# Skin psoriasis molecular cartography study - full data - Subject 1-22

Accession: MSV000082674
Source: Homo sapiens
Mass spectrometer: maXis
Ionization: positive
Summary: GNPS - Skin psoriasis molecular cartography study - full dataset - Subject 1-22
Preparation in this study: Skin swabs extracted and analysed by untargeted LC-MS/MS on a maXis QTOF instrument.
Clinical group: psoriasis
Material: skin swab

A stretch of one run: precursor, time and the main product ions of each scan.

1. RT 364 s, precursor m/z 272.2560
above 50% of base peak: 272.2548. 15-50%: 270.3141. 4-15%: 255.2327 / 211.2089 / 95.0838 / 217.1889 / 127.1110 / 257.1311 / 256.2674. below 4%: 207.2134.

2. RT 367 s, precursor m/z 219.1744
above 50% of base peak: 202.0822. 15-50%: 163.1073.

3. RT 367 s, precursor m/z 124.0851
above 50% of base peak: 124.0882. 4-15%: 113.9628.

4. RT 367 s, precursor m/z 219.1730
above 50% of base peak: 219.1746. 15-50%: 173.0762 / 194.9743 / 201.1153. 4-15%: 196.9772 / 176.9782.

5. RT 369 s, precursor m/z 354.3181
above 50% of base peak: 331.3008. 15-50%: 332.3039 / 131.0820 / 120.0557 / 330.8865 / 95.0099 / 99.0676 / 338.3039 / 293.2715 / 147.0813.

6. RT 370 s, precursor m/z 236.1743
above 50% of base peak: 86.0975. 15-50%: 176.0786 / 120.0494. 4-15%: 217.9818 / 229.8845 / 212.9660 / 193.9264 / 119.0481.

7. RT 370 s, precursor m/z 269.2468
above 50% of base peak: 109.0998 / 183.1124 / 251.2347 / 253.2098 / 202.0383.

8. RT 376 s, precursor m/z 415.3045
above 50% of base peak: 413.1853. 15-50%: 302.1435 / 379.2925 / 132.1001 / 209.0766 / 301.1463 / 375.3295 / 363.2581 / 314.9395 / 340.3056.

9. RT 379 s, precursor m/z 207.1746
above 50% of base peak: 207.1750 / 146.0543. 15-50%: 194.9825 / 166.0933 / 150.1333 / 151.1065 / 149.0234 / 124.0865.

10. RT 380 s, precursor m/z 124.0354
above 50% of base peak: 124.0389 / 107.0588. 4-15%: 108.9131.

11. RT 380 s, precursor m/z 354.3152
above 50% of base peak: 354.3177 / 331.3016. 15-50%: 314.2947 / 135.0741. 4-15%: 231.2174 / 271.2356 / 227.1857 / 297.2289 / 331.0604 / 163.1162.

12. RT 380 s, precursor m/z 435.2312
above 50% of base peak: 355.2788. 15-50%: 435.2352 / 356.2866. 4-15%: 411.9134 / 206.1954 / 252.1190 / 351.3028 / 400.2703 / 323.1036 / 360.9613.
